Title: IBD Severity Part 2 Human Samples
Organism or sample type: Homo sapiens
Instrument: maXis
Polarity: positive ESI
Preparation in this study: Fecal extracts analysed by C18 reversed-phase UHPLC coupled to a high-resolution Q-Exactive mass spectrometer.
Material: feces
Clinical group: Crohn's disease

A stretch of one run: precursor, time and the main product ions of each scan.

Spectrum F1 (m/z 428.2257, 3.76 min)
| m/z | rel. int. |
|---|---|
| 89.059 | 1 |
| 133.086 | 1 |
| 177.111 | 1 |
| 403.205 | 1 |
| 425.223 | 6 |
| 425.724 | 6 |
| 426.223 | 3 |
| 428.230 | 100 |

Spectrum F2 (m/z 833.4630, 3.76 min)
| m/z | rel. int. |
|---|---|
| 89.061 | 1 |
| 133.086 | 1 |
| 672.670 | 1 |
| 829.443 | 1 |
| 833.472 | 100 |

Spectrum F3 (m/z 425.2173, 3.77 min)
| m/z | rel. int. |
|---|---|
| 89.059 | 9 |
| 103.039 | 4 |
| 133.086 | 10 |
| 166.089 | 4 |
| 177.113 | 3 |
| 277.099 | 3 |
| 403.212 | 6 |
| 403.707 | 4 |
| 423.168 | 2 |
| 425.221 | 100 |

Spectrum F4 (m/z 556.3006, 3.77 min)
| m/z | rel. int. |
|---|---|
| 89.059 | 7 |
| 133.086 | 19 |
| 217.105 | 6 |
| 261.132 | 7 |
| 349.180 | 6 |
| 393.208 | 8 |
| 437.234 | 7 |
| 481.262 | 5 |
| 553.318 | 100 |
| 554.322 | 44 |

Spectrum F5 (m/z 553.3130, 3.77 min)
| m/z | rel. int. |
|---|---|
| 89.058 | 6 |
| 133.085 | 3 |
| 137.061 | 2 |
| 261.129 | 2 |
| 305.156 | 3 |
| 349.186 | 3 |
| 393.215 | 6 |
| 437.236 | 2 |
| 481.264 | 2 |
| 553.319 | 100 |

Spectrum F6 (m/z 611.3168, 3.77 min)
| m/z | rel. int. |
|---|---|
| 133.084 | 3 |
| 177.109 | 1 |
| 343.164 | 1 |
| 393.209 | 1 |
| 590.301 | 1 |
| 600.301 | 1 |
| 608.314 | 24 |
| 608.818 | 10 |
| 609.319 | 7 |
| 611.325 | 100 |

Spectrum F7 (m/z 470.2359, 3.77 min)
| m/z | rel. int. |
|---|---|
| 81.035 | 2 |
| 172.126 | 2 |
| 201.122 | 2 |
| 346.113 | 4 |
| 347.171 | 4 |
| 444.118 | 2 |
| 467.228 | 3 |
| 467.738 | 2 |
| 468.178 | 3 |
| 470.242 | 100 |

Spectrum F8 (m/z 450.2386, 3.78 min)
| m/z | rel. int. |
|---|---|
| 89.059 | 1 |
| 133.085 | 1 |
| 447.234 | 6 |
| 447.736 | 5 |
| 448.237 | 2 |
| 450.243 | 100 |

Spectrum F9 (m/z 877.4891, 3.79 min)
| m/z | rel. int. |
|---|---|
| 133.085 | 1 |
| 877.498 | 100 |

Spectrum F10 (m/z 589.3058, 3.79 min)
| m/z | rel. int. |
|---|---|
| 87.043 | 1 |
| 89.060 | 1 |
| 133.085 | 3 |
| 177.111 | 1 |
| 586.302 | 15 |
| 586.804 | 9 |
| 587.309 | 5 |
| 587.805 | 2 |
| 589.312 | 100 |

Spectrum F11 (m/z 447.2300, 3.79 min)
| m/z | rel. int. |
|---|---|
| 89.059 | 4 |
| 133.085 | 9 |
| 144.077 | 4 |
| 166.089 | 3 |
| 177.112 | 5 |
| 221.141 | 2 |
| 240.113 | 2 |
| 425.221 | 5 |
| 425.725 | 3 |
| 447.234 | 100 |

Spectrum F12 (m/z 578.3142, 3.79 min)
| m/z | rel. int. |
|---|---|
| 89.060 | 81 |
| 133.085 | 100 |
| 177.112 | 36 |
| 217.108 | 48 |
| 261.133 | 33 |
| 305.156 | 38 |
| 349.184 | 40 |
| 393.206 | 51 |
| 437.236 | 69 |
| 481.258 | 32 |

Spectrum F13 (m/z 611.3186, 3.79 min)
| m/z | rel. int. |
|---|---|
| 89.058 | 8 |
| 133.086 | 12 |
| 177.111 | 5 |
| 239.151 | 4 |
| 283.173 | 2 |
| 375.195 | 2 |
| 608.318 | 16 |
| 608.823 | 14 |
| 609.315 | 12 |
| 611.325 | 100 |

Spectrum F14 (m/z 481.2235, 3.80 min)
| m/z | rel. int. |
|---|---|
| 233.071 | 11 |
| 251.080 | 10 |
| 277.094 | 9 |
| 436.211 | 15 |
| 436.715 | 9 |
| 450.243 | 100 |
| 450.747 | 37 |
| 458.227 | 95 |
| 458.729 | 44 |
| 459.228 | 13 |

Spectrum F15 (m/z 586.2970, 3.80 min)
| m/z | rel. int. |
|---|---|
| 87.045 | 3 |
| 89.060 | 7 |
| 131.069 | 3 |
| 133.087 | 12 |
| 199.096 | 3 |
| 219.122 | 4 |
| 261.136 | 3 |
| 393.207 | 4 |
| 507.279 | 2 |
| 586.303 | 100 |

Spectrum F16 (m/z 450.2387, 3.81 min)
| m/z | rel. int. |
|---|---|
| 89.059 | 1 |
| 133.086 | 1 |
| 144.076 | 1 |
| 447.234 | 8 |
| 447.737 | 5 |
| 448.236 | 2 |
| 450.244 | 100 |

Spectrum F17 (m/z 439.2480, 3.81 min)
| m/z | rel. int. |
|---|---|
| 89.059 | 72 |
| 131.070 | 6 |
| 133.085 | 100 |
| 134.088 | 7 |
| 144.076 | 49 |
| 166.089 | 26 |
| 177.112 | 55 |
| 188.103 | 8 |
| 221.137 | 18 |
| 319.153 | 18 |

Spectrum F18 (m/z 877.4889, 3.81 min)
| m/z | rel. int. |
|---|---|
| 873.552 | 1 |
| 877.499 | 100 |

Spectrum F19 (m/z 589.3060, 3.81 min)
| m/z | rel. int. |
|---|---|
| 87.044 | 1 |
| 89.059 | 5 |
| 133.085 | 8 |
| 177.112 | 3 |
| 199.094 | 1 |
| 283.173 | 1 |
| 586.305 | 16 |
| 586.804 | 9 |
| 587.306 | 5 |
| 589.312 | 100 |

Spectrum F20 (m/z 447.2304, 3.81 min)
| m/z | rel. int. |
|---|---|
| 89.059 | 7 |
| 131.069 | 3 |
| 133.085 | 6 |
| 144.077 | 8 |
| 166.089 | 4 |
| 177.112 | 6 |
| 221.138 | 4 |
| 262.121 | 2 |
| 425.224 | 4 |
| 447.234 | 100 |

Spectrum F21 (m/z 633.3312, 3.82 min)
| m/z | rel. int. |
|---|---|
| 133.084 | 4 |
| 177.112 | 2 |
| 221.137 | 1 |
| 283.167 | 1 |
| 287.151 | 1 |
| 619.806 | 1 |
| 630.329 | 16 |
| 630.830 | 13 |
| 631.332 | 4 |
| 633.339 | 100 |

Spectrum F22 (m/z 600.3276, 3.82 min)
| m/z | rel. int. |
|---|---|
| 89.059 | 9 |
| 133.085 | 14 |
| 217.105 | 5 |
| 261.131 | 6 |
| 305.158 | 5 |
| 349.182 | 3 |
| 393.211 | 4 |
| 437.235 | 5 |
| 597.346 | 100 |
| 598.348 | 42 |

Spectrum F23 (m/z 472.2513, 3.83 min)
| m/z | rel. int. |
|---|---|
| 89.060 | 1 |
| 133.085 | 1 |
| 144.077 | 1 |
| 469.248 | 7 |
| 469.749 | 4 |
| 470.250 | 2 |
| 472.257 | 100 |

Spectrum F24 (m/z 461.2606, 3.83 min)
| m/z | rel. int. |
|---|---|
| 89.059 | 73 |
| 133.085 | 100 |
| 134.089 | 9 |
| 144.076 | 52 |
| 166.089 | 27 |
| 177.111 | 53 |
| 188.102 | 12 |
| 210.115 | 6 |
| 221.137 | 17 |
| 283.175 | 7 |

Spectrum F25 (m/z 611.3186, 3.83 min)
| m/z | rel. int. |
|---|---|
| 89.060 | 1 |
| 133.085 | 2 |
| 177.112 | 1 |
| 283.179 | 1 |
| 437.232 | 1 |
| 608.316 | 19 |
| 608.817 | 12 |
| 609.317 | 4 |
| 609.814 | 1 |
| 611.324 | 100 |

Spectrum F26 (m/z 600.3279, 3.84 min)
| m/z | rel. int. |
|---|---|
| 89.059 | 10 |
| 133.086 | 13 |
| 261.131 | 8 |
| 305.159 | 8 |
| 349.182 | 10 |
| 393.209 | 8 |
| 437.236 | 8 |
| 481.262 | 7 |
| 597.345 | 100 |
| 598.348 | 37 |

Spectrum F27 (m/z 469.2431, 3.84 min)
| m/z | rel. int. |
|---|---|
| 89.060 | 7 |
| 133.087 | 11 |
| 144.076 | 7 |
| 166.089 | 4 |
| 177.111 | 8 |
| 188.103 | 3 |
| 343.167 | 3 |
| 344.172 | 21 |
| 345.177 | 7 |
| 469.247 | 100 |

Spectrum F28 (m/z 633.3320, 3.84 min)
| m/z | rel. int. |
|---|---|
| 89.059 | 3 |
| 133.085 | 8 |
| 177.112 | 4 |
| 221.137 | 2 |
| 239.148 | 2 |
| 327.200 | 3 |
| 630.329 | 18 |
| 630.831 | 12 |
| 631.329 | 4 |
| 633.338 | 100 |

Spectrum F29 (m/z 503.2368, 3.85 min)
| m/z | rel. int. |
|---|---|
| 233.067 | 8 |
| 251.083 | 8 |
| 277.097 | 8 |
| 458.227 | 16 |
| 472.255 | 100 |
| 472.757 | 43 |
| 473.263 | 8 |
| 480.240 | 95 |
| 480.741 | 57 |
| 481.242 | 21 |

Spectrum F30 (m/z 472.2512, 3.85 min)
| m/z | rel. int. |
|---|---|
| 89.059 | 1 |
| 133.084 | 1 |
| 469.248 | 6 |
| 469.750 | 5 |
| 470.252 | 1 |
| 472.256 | 100 |

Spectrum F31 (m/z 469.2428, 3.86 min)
| m/z | rel. int. |
|---|---|
| 89.060 | 9 |
| 133.085 | 10 |
| 144.077 | 10 |
| 166.089 | 6 |
| 177.111 | 5 |
| 188.103 | 3 |
| 343.165 | 4 |
| 344.174 | 19 |
| 345.176 | 6 |
| 469.247 | 100 |

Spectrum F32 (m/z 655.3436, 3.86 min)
| m/z | rel. int. |
|---|---|
| 89.059 | 3 |
| 133.086 | 6 |
| 177.111 | 4 |
| 239.149 | 2 |
| 283.172 | 2 |
| 652.342 | 17 |
| 652.838 | 7 |
| 653.283 | 2 |
| 653.340 | 7 |
| 655.351 | 100 |

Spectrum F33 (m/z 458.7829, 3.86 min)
| m/z | rel. int. |
|---|---|
| 87.044 | 9 |
| 89.059 | 100 |
| 122.063 | 9 |
| 131.070 | 9 |
| 133.085 | 95 |
| 144.076 | 51 |
| 166.090 | 24 |
| 177.112 | 71 |
| 188.102 | 8 |
| 221.138 | 15 |

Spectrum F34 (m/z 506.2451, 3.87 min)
| m/z | rel. int. |
|---|---|
| 89.060 | 4 |
| 251.079 | 4 |
| 458.227 | 6 |
| 458.732 | 5 |
| 472.256 | 100 |
| 472.757 | 54 |
| 473.261 | 19 |
| 480.236 | 41 |
| 480.741 | 27 |
| 481.240 | 10 |

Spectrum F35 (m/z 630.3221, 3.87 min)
| m/z | rel. int. |
|---|---|
| 89.059 | 9 |
| 133.085 | 15 |
| 155.070 | 3 |
| 177.113 | 5 |
| 239.145 | 4 |
| 261.130 | 7 |
| 305.158 | 6 |
| 349.179 | 3 |
| 622.345 | 7 |
| 630.328 | 100 |

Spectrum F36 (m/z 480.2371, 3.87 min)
| m/z | rel. int. |
|---|---|
| 87.045 | 7 |
| 89.059 | 62 |
| 133.086 | 100 |
| 144.075 | 36 |
| 155.102 | 12 |
| 166.090 | 27 |
| 177.112 | 59 |
| 178.114 | 7 |
| 188.105 | 7 |
| 221.136 | 11 |

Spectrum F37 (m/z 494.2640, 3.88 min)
| m/z | rel. int. |
|---|---|
| 89.060 | 1 |
| 133.085 | 1 |
| 491.260 | 5 |
| 491.763 | 4 |
| 492.263 | 2 |
| 494.270 | 100 |

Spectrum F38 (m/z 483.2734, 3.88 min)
| m/z | rel. int. |
|---|---|
| 89.059 | 72 |
| 133.085 | 100 |
| 144.076 | 66 |
| 166.089 | 53 |
| 177.111 | 57 |
| 178.115 | 6 |
| 188.102 | 17 |
| 221.137 | 22 |
| 265.164 | 7 |
| 283.176 | 6 |

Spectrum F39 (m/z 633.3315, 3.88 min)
| m/z | rel. int. |
|---|---|
| 89.059 | 5 |
| 133.086 | 4 |
| 177.110 | 2 |
| 283.178 | 1 |
| 311.079 | 2 |
| 393.208 | 1 |
| 630.329 | 19 |
| 630.832 | 8 |
| 631.328 | 6 |
| 633.338 | 100 |

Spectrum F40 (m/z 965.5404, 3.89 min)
| m/z | rel. int. |
|---|---|
| 133.086 | 1 |
| 177.111 | 1 |
| 355.042 | 1 |
| 944.582 | 1 |
| 961.601 | 1 |
| 962.597 | 1 |
| 965.552 | 100 |

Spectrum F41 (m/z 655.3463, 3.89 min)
| m/z | rel. int. |
|---|---|
| 89.060 | 3 |
| 133.085 | 5 |
| 177.112 | 3 |
| 221.136 | 1 |
| 283.181 | 2 |
| 652.341 | 14 |
| 652.843 | 12 |
| 653.342 | 7 |
| 653.842 | 2 |
| 655.351 | 100 |

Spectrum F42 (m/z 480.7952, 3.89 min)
| m/z | rel. int. |
|---|---|
| 89.059 | 98 |
| 133.085 | 100 |
| 144.076 | 63 |
| 166.089 | 30 |
| 177.112 | 52 |
| 188.103 | 15 |
| 221.139 | 24 |
| 265.165 | 8 |
| 283.173 | 9 |
| 479.244 | 9 |

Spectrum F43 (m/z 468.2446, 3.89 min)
| m/z | rel. int. |
|---|---|
| 73.028 | 7 |
| 80.054 | 10 |
| 89.059 | 33 |
| 102.067 | 10 |
| 133.085 | 23 |
| 177.112 | 7 |
| 285.161 | 24 |
| 343.166 | 14 |
| 344.173 | 100 |
| 345.176 | 25 |

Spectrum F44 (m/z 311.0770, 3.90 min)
| m/z | rel. int. |
|---|---|
| 92.049 | 41 |
| 108.044 | 66 |
| 141.052 | 10 |
| 154.060 | 16 |
| 156.011 | 25 |
| 156.076 | 100 |
| 157.079 | 8 |
| 173.058 | 14 |
| 230.080 | 6 |
| 245.104 | 8 |

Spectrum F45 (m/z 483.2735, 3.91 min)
| m/z | rel. int. |
|---|---|
| 87.043 | 8 |
| 89.059 | 67 |
| 133.085 | 100 |
| 134.089 | 9 |
| 144.076 | 60 |
| 166.089 | 34 |
| 177.111 | 58 |
| 188.102 | 23 |
| 210.116 | 12 |
| 221.138 | 20 |

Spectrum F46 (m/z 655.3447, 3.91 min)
| m/z | rel. int. |
|---|---|
| 89.059 | 1 |
| 133.086 | 3 |
| 177.111 | 1 |
| 239.150 | 1 |
| 644.359 | 1 |
| 652.343 | 18 |
| 652.844 | 10 |
| 653.345 | 4 |
| 653.843 | 1 |
| 655.351 | 100 |

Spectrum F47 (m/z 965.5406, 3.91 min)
| m/z | rel. int. |
|---|---|
| 175.098 | 1 |
| 311.083 | 1 |
| 397.246 | 1 |
| 580.820 | 1 |
| 859.119 | 1 |
| 961.522 | 1 |
| 961.611 | 1 |
| 963.858 | 1 |
| 965.551 | 100 |

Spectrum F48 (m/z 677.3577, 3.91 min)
| m/z | rel. int. |
|---|---|
| 89.059 | 4 |
| 133.086 | 13 |
| 177.112 | 10 |
| 221.139 | 3 |
| 283.174 | 5 |
| 371.230 | 3 |
| 674.359 | 14 |
| 674.860 | 9 |
| 675.355 | 5 |
| 677.364 | 100 |

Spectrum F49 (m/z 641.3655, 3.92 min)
| m/z | rel. int. |
|---|---|
| 89.059 | 9 |
| 133.085 | 12 |
| 217.105 | 5 |
| 311.080 | 9 |
| 333.070 | 5 |
| 393.209 | 6 |
| 437.235 | 13 |
| 481.260 | 9 |
| 525.297 | 7 |
| 641.371 | 100 |

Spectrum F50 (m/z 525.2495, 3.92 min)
| m/z | rel. int. |
|---|---|
| 166.089 | 10 |
| 277.094 | 14 |
| 458.225 | 11 |
| 480.242 | 15 |
| 480.743 | 14 |
| 494.269 | 85 |
| 494.773 | 35 |
| 502.252 | 100 |
| 502.753 | 54 |
| 503.258 | 26 |

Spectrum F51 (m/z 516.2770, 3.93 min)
| m/z | rel. int. |
|---|---|
| 89.059 | 1 |
| 133.086 | 1 |
| 144.076 | 1 |
| 513.274 | 5 |
| 513.776 | 3 |
| 514.276 | 2 |
| 516.283 | 100 |

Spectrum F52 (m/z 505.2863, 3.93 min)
| m/z | rel. int. |
|---|---|
| 89.059 | 68 |
| 133.085 | 100 |
| 134.089 | 7 |
| 144.076 | 74 |
| 166.090 | 59 |
| 177.112 | 59 |
| 188.103 | 29 |
| 210.116 | 14 |
| 221.138 | 24 |
| 265.165 | 8 |

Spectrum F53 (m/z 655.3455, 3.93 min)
| m/z | rel. int. |
|---|---|
| 87.043 | 3 |
| 89.059 | 7 |
| 133.086 | 15 |
| 177.113 | 5 |
| 311.079 | 2 |
| 331.179 | 2 |
| 652.341 | 19 |
| 652.842 | 10 |
| 653.346 | 5 |
| 655.351 | 100 |

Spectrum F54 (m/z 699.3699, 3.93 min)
| m/z | rel. int. |
|---|---|
| 89.059 | 2 |
| 133.085 | 10 |
| 177.113 | 6 |
| 239.150 | 4 |
| 437.243 | 3 |
| 516.282 | 3 |
| 696.362 | 15 |
| 696.875 | 11 |
| 697.366 | 9 |
| 699.377 | 100 |

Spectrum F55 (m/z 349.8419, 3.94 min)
| m/z | rel. int. |
|---|---|
| 196.086 | 39 |
| 207.054 | 21 |
| 218.100 | 34 |
| 233.072 | 25 |
| 240.111 | 34 |
| 251.082 | 53 |
| 277.098 | 33 |
| 284.137 | 20 |
| 321.120 | 29 |
| 349.845 | 100 |

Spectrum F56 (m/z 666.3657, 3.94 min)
| m/z | rel. int. |
|---|---|
| 89.059 | 48 |
| 133.085 | 100 |
| 177.111 | 45 |
| 261.129 | 31 |
| 305.156 | 42 |
| 349.185 | 36 |
| 393.205 | 26 |
| 437.235 | 25 |
| 481.262 | 31 |
| 525.289 | 21 |

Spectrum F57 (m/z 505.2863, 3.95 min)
| m/z | rel. int. |
|---|---|
| 89.059 | 75 |
| 122.063 | 8 |
| 133.085 | 100 |
| 144.077 | 69 |
| 166.090 | 45 |
| 177.112 | 57 |
| 188.103 | 27 |
| 210.116 | 10 |
| 221.138 | 21 |
| 232.127 | 9 |

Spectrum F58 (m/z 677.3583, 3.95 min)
| m/z | rel. int. |
|---|---|
| 89.059 | 3 |
| 133.085 | 6 |
| 177.112 | 2 |
| 239.147 | 1 |
| 327.203 | 1 |
| 481.268 | 1 |
| 674.357 | 16 |
| 674.854 | 12 |
| 675.358 | 5 |
| 677.364 | 100 |

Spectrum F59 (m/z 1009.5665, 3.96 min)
| m/z | rel. int. |
|---|---|
| 1008.460 | 1 |
| 1009.576 | 100 |

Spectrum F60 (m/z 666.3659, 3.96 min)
| m/z | rel. int. |
|---|---|
| 89.059 | 40 |
| 133.085 | 100 |
| 177.110 | 47 |
| 261.133 | 35 |
| 305.158 | 34 |
| 349.181 | 32 |
| 437.234 | 33 |
| 481.264 | 26 |
| 525.288 | 24 |
| 666.371 | 25 |

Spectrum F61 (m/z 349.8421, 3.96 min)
| m/z | rel. int. |
|---|---|
| 161.066 | 27 |
| 174.071 | 34 |
| 196.086 | 31 |
| 207.055 | 41 |
| 218.096 | 27 |
| 233.069 | 100 |
| 240.111 | 27 |
| 251.079 | 86 |
| 277.097 | 87 |
| 349.846 | 41 |

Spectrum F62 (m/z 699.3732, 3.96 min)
| m/z | rel. int. |
|---|---|
| 89.058 | 3 |
| 131.071 | 2 |
| 133.085 | 8 |
| 177.110 | 4 |
| 437.233 | 2 |
| 696.367 | 16 |
| 696.870 | 15 |
| 697.373 | 6 |
| 697.869 | 2 |
| 699.377 | 100 |

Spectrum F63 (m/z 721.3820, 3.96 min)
| m/z | rel. int. |
|---|---|
| 89.059 | 5 |
| 133.084 | 8 |
| 166.094 | 2 |
| 177.111 | 6 |
| 538.302 | 3 |
| 718.380 | 21 |
| 718.884 | 15 |
| 719.386 | 7 |
| 719.879 | 2 |
| 721.392 | 100 |

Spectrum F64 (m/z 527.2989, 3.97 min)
| m/z | rel. int. |
|---|---|
| 89.059 | 65 |
| 133.085 | 100 |
| 134.089 | 7 |
| 144.077 | 72 |
| 166.090 | 50 |
| 177.112 | 54 |
| 188.103 | 26 |
| 210.116 | 16 |
| 221.138 | 21 |
| 283.174 | 6 |

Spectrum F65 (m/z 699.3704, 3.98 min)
| m/z | rel. int. |
|---|---|
| 89.060 | 2 |
| 133.085 | 6 |
| 177.111 | 2 |
| 331.175 | 1 |
| 437.235 | 2 |
| 538.293 | 1 |
| 696.369 | 19 |
| 696.870 | 12 |
| 697.370 | 5 |
| 699.378 | 100 |

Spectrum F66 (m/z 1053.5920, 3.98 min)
| m/z | rel. int. |
|---|---|
| 133.085 | 1 |
| 353.225 | 1 |
| 659.835 | 1 |
| 1049.655 | 2 |
| 1050.434 | 1 |
| 1050.644 | 1 |
| 1053.603 | 100 |

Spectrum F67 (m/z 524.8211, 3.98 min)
| m/z | rel. int. |
|---|---|
| 89.059 | 74 |
| 133.085 | 100 |
| 144.077 | 69 |
| 166.090 | 53 |
| 177.112 | 54 |
| 188.103 | 24 |
| 210.117 | 11 |
| 221.139 | 21 |
| 265.164 | 8 |
| 523.274 | 8 |

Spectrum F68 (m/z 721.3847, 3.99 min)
| m/z | rel. int. |
|---|---|
| 89.059 | 3 |
| 133.086 | 15 |
| 177.112 | 5 |
| 221.139 | 3 |
| 283.177 | 4 |
| 375.201 | 3 |
| 718.385 | 16 |
| 718.883 | 15 |
| 719.382 | 5 |
| 721.391 | 100 |

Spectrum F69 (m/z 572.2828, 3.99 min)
| m/z | rel. int. |
|---|---|
| 524.269 | 5 |
| 524.766 | 4 |
| 538.296 | 100 |
| 538.799 | 61 |
| 539.299 | 24 |
| 539.794 | 4 |
| 546.280 | 68 |
| 546.781 | 38 |
| 547.283 | 19 |
| 547.785 | 6 |

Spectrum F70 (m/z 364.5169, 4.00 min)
| m/z | rel. int. |
|---|---|
| 89.059 | 49 |
| 117.090 | 30 |
| 133.086 | 58 |
| 189.042 | 37 |
| 218.098 | 49 |
| 233.067 | 81 |
| 240.112 | 67 |
| 251.080 | 49 |
| 262.126 | 47 |
| 277.101 | 100 |

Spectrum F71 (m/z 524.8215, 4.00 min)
| m/z | rel. int. |
|---|---|
| 89.059 | 68 |
| 122.063 | 8 |
| 133.085 | 100 |
| 144.076 | 68 |
| 166.090 | 48 |
| 177.112 | 66 |
| 188.101 | 28 |
| 221.139 | 19 |
| 503.265 | 8 |
| 523.269 | 8 |

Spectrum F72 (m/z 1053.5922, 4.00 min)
| m/z | rel. int. |
|---|---|
| 687.240 | 2 |
| 865.079 | 2 |
| 1053.607 | 100 |

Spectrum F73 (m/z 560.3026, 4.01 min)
| m/z | rel. int. |
|---|---|
| 89.059 | 1 |
| 133.085 | 1 |
| 144.076 | 1 |
| 166.090 | 1 |
| 557.299 | 4 |
| 557.802 | 3 |
| 558.303 | 1 |
| 560.309 | 100 |

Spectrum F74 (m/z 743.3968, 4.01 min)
| m/z | rel. int. |
|---|---|
| 89.059 | 9 |
| 133.085 | 22 |
| 177.114 | 9 |
| 375.201 | 7 |
| 415.249 | 4 |
| 560.307 | 4 |
| 740.396 | 16 |
| 740.896 | 13 |
| 741.392 | 8 |
| 743.403 | 100 |

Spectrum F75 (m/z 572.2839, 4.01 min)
| m/z | rel. int. |
|---|---|
| 89.059 | 13 |
| 133.085 | 18 |
| 538.294 | 100 |
| 538.798 | 41 |
| 539.300 | 27 |
| 546.277 | 82 |
| 546.778 | 34 |
| 547.284 | 14 |
| 568.804 | 24 |
| 569.301 | 45 |

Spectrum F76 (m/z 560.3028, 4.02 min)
| m/z | rel. int. |
|---|---|
| 89.059 | 1 |
| 133.085 | 1 |
| 144.076 | 1 |
| 166.090 | 1 |
| 557.300 | 4 |
| 557.803 | 3 |
| 558.305 | 1 |
| 560.309 | 100 |

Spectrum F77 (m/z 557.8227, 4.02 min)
| m/z | rel. int. |
|---|---|
| 89.059 | 45 |
| 133.085 | 100 |
| 144.077 | 67 |
| 166.090 | 94 |
| 177.112 | 41 |
| 188.103 | 65 |
| 210.116 | 34 |
| 221.140 | 17 |
| 232.131 | 26 |
| 549.318 | 20 |

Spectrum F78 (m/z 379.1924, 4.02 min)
| m/z | rel. int. |
|---|---|
| 196.087 | 10 |
| 218.100 | 11 |
| 233.068 | 7 |
| 240.110 | 8 |
| 251.083 | 7 |
| 262.123 | 12 |
| 277.095 | 13 |
| 321.121 | 6 |
| 365.152 | 7 |
| 379.197 | 100 |

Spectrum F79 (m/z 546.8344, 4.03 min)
| m/z | rel. int. |
|---|---|
| 89.059 | 69 |
| 133.085 | 100 |
| 134.088 | 7 |
| 144.076 | 75 |
| 166.089 | 62 |
| 177.111 | 58 |
| 188.103 | 36 |
| 210.117 | 14 |
| 221.138 | 24 |
| 232.128 | 8 |

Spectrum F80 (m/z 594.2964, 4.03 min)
| m/z | rel. int. |
|---|---|
| 546.279 | 4 |
| 560.310 | 100 |
| 560.810 | 55 |
| 561.311 | 23 |
| 561.812 | 6 |
| 568.291 | 74 |
| 568.794 | 32 |
| 569.293 | 13 |
| 569.797 | 7 |
| 570.290 | 5 |

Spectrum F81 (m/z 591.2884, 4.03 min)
| m/z | rel. int. |
|---|---|
| 133.086 | 7 |
| 546.277 | 5 |
| 560.308 | 90 |
| 560.811 | 39 |
| 561.311 | 13 |
| 561.817 | 4 |
| 568.293 | 100 |
| 568.793 | 60 |
| 569.297 | 17 |
| 569.797 | 6 |

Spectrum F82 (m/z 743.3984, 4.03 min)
| m/z | rel. int. |
|---|---|
| 89.058 | 5 |
| 133.085 | 2 |
| 177.111 | 2 |
| 221.138 | 2 |
| 415.250 | 2 |
| 740.394 | 16 |
| 740.899 | 17 |
| 741.395 | 6 |
| 741.895 | 4 |
| 743.404 | 100 |

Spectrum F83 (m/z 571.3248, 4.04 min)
| m/z | rel. int. |
|---|---|
| 89.059 | 71 |
| 133.085 | 100 |
| 134.089 | 8 |
| 144.076 | 84 |
| 166.089 | 80 |
| 177.112 | 57 |
| 188.103 | 47 |
| 210.116 | 29 |
| 221.138 | 19 |
| 232.130 | 13 |

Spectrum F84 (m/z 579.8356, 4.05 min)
| m/z | rel. int. |
|---|---|
| 89.059 | 58 |
| 133.085 | 100 |
| 144.076 | 52 |
| 166.090 | 74 |
| 177.112 | 46 |
| 188.103 | 55 |
| 210.116 | 41 |
| 221.138 | 21 |
| 232.128 | 27 |
| 571.333 | 27 |

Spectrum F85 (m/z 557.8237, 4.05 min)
| m/z | rel. int. |
|---|---|
| 87.043 | 8 |
| 89.059 | 56 |
| 102.067 | 23 |
| 124.080 | 24 |
| 133.085 | 100 |
| 146.093 | 10 |
| 155.098 | 26 |
| 177.111 | 45 |
| 199.125 | 8 |
| 221.139 | 11 |

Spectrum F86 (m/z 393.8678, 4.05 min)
| m/z | rel. int. |
|---|---|
| 196.087 | 10 |
| 207.054 | 6 |
| 218.099 | 10 |
| 233.070 | 12 |
| 240.110 | 7 |
| 251.081 | 6 |
| 262.124 | 8 |
| 277.096 | 12 |
| 379.197 | 7 |
| 393.872 | 100 |

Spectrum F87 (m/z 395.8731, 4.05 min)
| m/z | rel. int. |
|---|---|
| 89.059 | 8 |
| 218.098 | 9 |
| 233.068 | 14 |
| 240.109 | 11 |
| 251.082 | 12 |
| 262.124 | 10 |
| 277.093 | 9 |
| 393.872 | 100 |
| 394.205 | 63 |
| 395.878 | 17 |

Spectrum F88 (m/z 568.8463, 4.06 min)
| m/z | rel. int. |
|---|---|
| 89.059 | 61 |
| 133.085 | 100 |
| 144.076 | 71 |
| 166.089 | 62 |
| 177.112 | 55 |
| 188.103 | 41 |
| 210.116 | 25 |
| 221.138 | 20 |
| 232.129 | 16 |
| 265.165 | 7 |

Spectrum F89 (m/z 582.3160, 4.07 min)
| m/z | rel. int. |
|---|---|
| 89.060 | 1 |
| 133.085 | 1 |
| 144.076 | 1 |
| 166.090 | 1 |
| 177.111 | 1 |
| 188.103 | 1 |
| 579.313 | 4 |
| 579.816 | 3 |
| 580.317 | 1 |
| 582.322 | 100 |

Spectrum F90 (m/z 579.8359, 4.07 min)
| m/z | rel. int. |
|---|---|
| 89.059 | 51 |
| 133.085 | 100 |
| 144.076 | 29 |
| 166.089 | 32 |
| 177.112 | 47 |
| 188.104 | 24 |
| 210.115 | 19 |
| 221.138 | 20 |
| 232.129 | 16 |
| 571.331 | 14 |

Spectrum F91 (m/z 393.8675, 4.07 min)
| m/z | rel. int. |
|---|---|
| 89.060 | 9 |
| 133.088 | 6 |
| 196.084 | 6 |
| 218.097 | 12 |
| 233.068 | 8 |
| 251.084 | 7 |
| 262.123 | 6 |
| 277.096 | 10 |
| 321.121 | 7 |
| 393.872 | 100 |

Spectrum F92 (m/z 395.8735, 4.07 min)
| m/z | rel. int. |
|---|---|
| 89.059 | 10 |
| 133.085 | 11 |
| 177.113 | 7 |
| 196.085 | 6 |
| 240.107 | 7 |
| 262.124 | 8 |
| 365.150 | 7 |
| 393.871 | 100 |
| 394.206 | 59 |
| 395.878 | 9 |

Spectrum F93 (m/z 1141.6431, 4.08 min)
| m/z | rel. int. |
|---|---|
| 1141.656 | 100 |

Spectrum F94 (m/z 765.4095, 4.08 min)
| m/z | rel. int. |
|---|---|
| 89.061 | 5 |
| 133.085 | 23 |
| 177.110 | 6 |
| 221.140 | 3 |
| 415.258 | 4 |
| 604.334 | 5 |
| 762.403 | 14 |
| 762.910 | 17 |
| 763.401 | 5 |
| 765.416 | 100 |

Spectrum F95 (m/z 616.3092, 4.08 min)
| m/z | rel. int. |
|---|---|
| 373.177 | 27 |
| 582.322 | 93 |
| 582.825 | 82 |
| 583.325 | 34 |
| 589.302 | 26 |
| 590.305 | 100 |
| 590.809 | 45 |
| 591.302 | 39 |
| 612.822 | 59 |
| 613.325 | 49 |

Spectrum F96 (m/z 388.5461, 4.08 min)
| m/z | rel. int. |
|---|---|
| 73.028 | 35 |
| 80.054 | 21 |
| 87.044 | 16 |
| 89.059 | 100 |
| 90.063 | 15 |
| 102.067 | 35 |
| 124.080 | 35 |
| 133.085 | 86 |
| 152.059 | 13 |
| 177.111 | 35 |

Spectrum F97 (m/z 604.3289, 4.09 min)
| m/z | rel. int. |
|---|---|
| 89.059 | 1 |
| 133.085 | 1 |
| 144.076 | 1 |
| 166.089 | 1 |
| 177.112 | 1 |
| 188.103 | 1 |
| 601.328 | 4 |
| 601.829 | 2 |
| 602.331 | 1 |
| 604.336 | 100 |

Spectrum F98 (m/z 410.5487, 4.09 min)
| m/z | rel. int. |
|---|---|
| 89.060 | 8 |
| 177.111 | 6 |
| 218.098 | 9 |
| 233.070 | 7 |
| 240.112 | 7 |
| 251.081 | 7 |
| 262.124 | 6 |
| 277.098 | 10 |
| 393.874 | 6 |
| 408.883 | 100 |

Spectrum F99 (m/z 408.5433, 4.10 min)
| m/z | rel. int. |
|---|---|
| 89.058 | 68 |
| 196.087 | 33 |
| 207.054 | 36 |
| 218.099 | 43 |
| 233.070 | 50 |
| 240.110 | 58 |
| 251.080 | 61 |
| 262.125 | 44 |
| 277.095 | 100 |
| 394.205 | 62 |

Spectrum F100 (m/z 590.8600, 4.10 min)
| m/z | rel. int. |
|---|---|
| 89.059 | 53 |
| 133.085 | 100 |
| 144.076 | 64 |
| 166.089 | 56 |
| 177.111 | 48 |
| 188.103 | 44 |
| 210.116 | 29 |
| 221.138 | 23 |
| 232.129 | 15 |
| 343.166 | 25 |
